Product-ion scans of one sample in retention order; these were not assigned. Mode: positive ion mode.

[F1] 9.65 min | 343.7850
97.065:8 98.098:9 99.083:11 117.112:8 119.088:9 125.001:10 156.138:9 166.098:10 169.164:13 184.072:20 207.171:8 212.209:9 243.134:9 245.075:9 264.268:21 284.290:19 285.295:13 303.150:8 324.319:12 341.296:24 341.361:100 342.269:15

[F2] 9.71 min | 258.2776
146.060:7 147.068:10 175.062:100 176.066:9 186.054:9 188.069:19

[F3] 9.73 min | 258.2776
130.064:5 146.060:9 147.067:15 174.055:5 175.062:100 175.097:5 176.066:15 186.054:9 188.070:26 189.077:10

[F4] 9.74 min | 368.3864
111.046:41 111.120:53 116.111:51 119.086:39 143.067:56 153.127:37 158.161:64 165.124:49 168.154:48 181.082:38 184.074:52 229.193:39 230.145:41 245.125:40 253.234:48 283.127:39 286.169:55 289.088:38 310.308:38 322.351:44 325.328:75 368.384:100

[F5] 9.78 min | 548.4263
175.013:13 210.180:25 211.087:12 227.211:12 246.150:13 254.243:29 266.295:13 267.154:22 277.214:12 282.277:100 283.279:19 284.290:15 285.261:16 315.195:12 355.293:12 433.327:13 492.553:23 508.541:42 545.433:14 545.559:18 546.571:15 548.426:55

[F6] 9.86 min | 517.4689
102.071:9 176.067:6 179.102:6 194.186:6 225.181:7 244.037:6 247.178:6 255.237:6 256.254:6 266.185:7 282.283:7 291.191:7 312.199:6 363.170:11 405.325:6 444.251:7 501.894:6 514.392:7 515.362:11 515.439:11 515.529:6 517.471:100

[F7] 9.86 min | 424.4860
109.105:9 128.104:8 159.113:10 172.171:15 175.113:10 181.122:13 205.194:11 212.085:10 214.244:9 264.269:9 273.257:9 280.301:9 284.289:9 310.200:10 334.302:16 352.271:9 371.016:9 376.335:8 377.241:9 407.437:9 422.445:19 424.486:100

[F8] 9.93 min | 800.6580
184.072:100 185.074:10 264.264:11 602.589:7 603.594:7 620.601:14

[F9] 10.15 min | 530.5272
94.074:9 176.996:13 209.145:10 214.174:9 247.128:9 249.091:9 256.296:9 271.196:10 273.217:9 274.253:10 282.283:13 284.321:10 286.313:14 302.272:9 407.942:9 430.365:13 473.365:10 482.463:9 485.440:16 487.384:12 528.556:13 530.527:100

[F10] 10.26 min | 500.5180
60.998:13 109.103:14 118.086:13 124.112:13 133.064:12 135.067:17 185.081:13 193.192:12 227.172:12 235.102:14 239.195:13 241.275:12 255.282:34 256.260:12 259.278:12 272.293:15 445.357:12 456.323:13 497.552:27 498.354:13 498.554:13 500.516:100

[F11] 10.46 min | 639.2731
130.161:15 132.100:17 134.073:17 199.144:17 205.036:21 215.139:29 223.051:45 260.155:20 264.267:19 271.201:25 272.205:23 279.111:88 280.115:27 286.313:18 312.254:17 335.173:42 337.270:15 495.444:18 508.543:100 509.548:31 510.555:19 639.278:17

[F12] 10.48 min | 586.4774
124.083:10 133.090:7 185.157:6 186.148:8 241.154:6 254.281:6 270.143:5 275.208:5 279.286:6 291.150:5 301.180:5 314.298:6 318.159:6 368.304:11 469.344:6 527.403:5 568.541:7 583.607:9 584.466:7 584.503:6 584.605:11 586.479:100

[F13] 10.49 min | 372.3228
106.062:11 109.107:12 118.068:23 120.043:100 120.076:12 130.063:25 136.081:12 144.077:10 147.099:11 148.076:17 158.095:18 191.106:10 204.149:10 214.028:10 219.121:11 219.210:11 268.300:14 271.166:12 296.263:11 354.315:12 355.321:11 360.903:12

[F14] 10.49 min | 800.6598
119.085:13 124.089:16 184.072:100 195.001:13 252.267:22 252.310:12 264.267:39 287.194:13 338.336:21 511.576:23 589.526:15 590.572:21 591.588:24 602.578:23 603.590:27 620.591:43 621.591:15 659.598:18 782.644:16 797.726:15 798.254:13 798.713:15

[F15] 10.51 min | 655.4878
91.054:16 109.078:15 124.088:14 147.111:14 148.084:25 172.070:16 195.061:14 220.218:15 253.271:14 260.211:14 264.266:39 265.268:28 282.283:23 308.294:14 317.201:20 319.237:15 372.218:14 376.248:14 524.576:19 634.591:15 653.468:15 655.491:100

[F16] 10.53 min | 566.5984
100.086:17 149.024:20 211.081:19 256.225:20 257.235:23 282.314:100 283.314:19 284.297:25 286.304:30 300.284:17 312.290:17 387.178:19 436.416:18 503.443:26 504.456:22 510.571:18 511.577:21 520.583:25 533.566:17 563.466:28 564.469:25 564.611:25

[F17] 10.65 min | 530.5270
124.088:10 140.904:9 151.114:10 151.151:14 156.175:9 167.102:12 218.158:9 235.166:9 243.153:9 266.253:9 268.083:11 269.245:20 270.280:14 276.261:11 290.089:10 332.309:10 369.356:10 485.445:10 514.436:10 527.415:9 528.539:26 530.525:100

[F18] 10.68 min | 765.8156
164.007:14 165.012:4 184.072:34 185.075:8 258.147:8 260.164:100 261.165:16 286.178:6 286.309:5 288.194:9 330.279:4 438.498:4 480.512:51 481.517:22 482.516:5 508.544:17 509.549:6 626.524:4 628.538:4 762.591:7

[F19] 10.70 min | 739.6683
130.160:4 164.008:16 184.073:6 260.163:100 261.167:13 480.513:10 481.515:6 482.524:5 599.493:4

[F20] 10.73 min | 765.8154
123.116:11 164.008:20 184.071:34 186.071:7 260.162:100 260.215:7 261.164:12 286.180:15 287.188:10 288.196:35 330.272:7 341.304:24 372.119:9 480.512:64 481.517:28 482.521:13 508.545:19 510.550:8 625.530:14 627.542:12 762.519:8 762.595:7

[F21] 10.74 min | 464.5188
139.082:10 167.141:12 196.138:13 211.125:9 214.218:10 214.251:9 219.211:13 237.241:11 242.279:15 242.933:9 252.166:10 254.251:9 272.291:10 308.336:9 347.189:11 383.394:9 404.349:11 419.296:10 435.470:9 444.389:10 462.429:9 464.517:100

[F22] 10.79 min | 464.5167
103.055:10 113.138:15 123.113:11 124.090:13 140.110:11 141.013:12 166.096:12 171.137:11 221.228:11 242.283:11 243.289:13 244.266:15 249.112:10 252.118:12 318.276:10 373.308:11 396.405:10 444.429:11 462.367:11 462.427:10 462.975:11 464.520:100

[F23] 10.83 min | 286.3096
109.072:14 109.086:16 121.066:15 145.098:11 149.097:14 151.114:11 159.075:12 161.047:13 162.054:17 169.089:12 170.091:13 175.062:100 186.056:26 188.067:31 202.085:13 202.995:14 214.090:14 214.119:14 225.115:15 244.121:21 245.139:12 251.194:14

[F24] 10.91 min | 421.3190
95.091:17 123.047:13 126.033:11 128.103:12 134.073:10 138.124:11 146.976:10 172.142:12 172.167:16 175.147:12 181.079:11 200.201:13 209.102:12 216.110:14 229.108:11 242.242:11 280.303:14 307.108:12 319.223:10 324.333:15 419.318:10 421.320:100

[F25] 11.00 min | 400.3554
106.066:8 120.043:7 128.151:8 159.115:9 160.100:7 189.133:7 263.086:8 284.251:7 295.142:7 307.164:8 329.271:7 339.186:8 339.292:8 357.235:8 370.296:8 381.232:8 384.328:8 385.331:7 398.351:9 398.378:9 398.428:8 400.356:100

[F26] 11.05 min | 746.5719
109.103:10 181.130:10 184.073:100 203.179:9 248.159:8 264.268:10 266.282:8 306.298:9 308.297:9 390.287:12 429.265:9 467.377:11 480.322:10 546.525:10 601.521:9 602.526:8 603.529:10 604.530:17 605.550:50 606.549:20 607.559:18 744.595:9

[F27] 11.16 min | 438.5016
94.063:6 98.096:6 109.101:7 112.111:6 120.045:5 159.010:6 165.091:7 205.162:6 235.002:6 236.134:5 252.254:5 254.136:5 282.307:5 284.290:7 291.232:6 338.382:5 342.176:5 367.334:6 394.437:6 396.412:5 436.450:9 438.502:100

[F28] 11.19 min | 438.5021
99.101:7 100.073:6 136.083:7 197.079:7 198.187:6 217.085:9 238.268:6 243.296:7 253.265:6 269.177:6 270.284:7 271.167:9 284.297:13 296.309:6 299.733:11 327.338:7 335.360:8 390.302:6 395.175:6 436.362:7 436.451:14 438.502:100

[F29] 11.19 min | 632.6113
110.072:15 111.093:19 124.124:13 126.078:14 249.216:13 265.274:17 313.267:15 349.191:13 351.256:12 375.255:13 404.065:13 473.259:12 501.399:13 502.388:13 512.414:14 576.505:15 594.509:14 629.538:13 629.634:15 630.521:18 630.574:13 632.618:100

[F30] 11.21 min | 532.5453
111.092:9 124.084:10 137.134:10 217.196:10 219.113:10 227.145:11 253.262:10 267.276:10 270.317:10 279.227:14 282.315:9 284.293:10 301.257:11 320.330:12 345.228:10 347.270:10 433.270:9 442.421:10 529.389:10 529.502:14 529.554:32 532.546:100

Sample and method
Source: Homo sapiens
Mass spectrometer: maXis
Study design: Sputum from cystic fibrosis patients was cultured at different pH values (5 to 8.5) to see how pH changes the sputum metabolome. Each patient sample is compared across the pH series, with uncultured sputum and a control series (Con) also included.
Dose: pH 7.5
Treatment: culture in medium at set pH
Clinical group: cystic fibrosis
Material: cystic fibrosis sputum
Data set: WinCF pH Experiment Dec 2015
Repository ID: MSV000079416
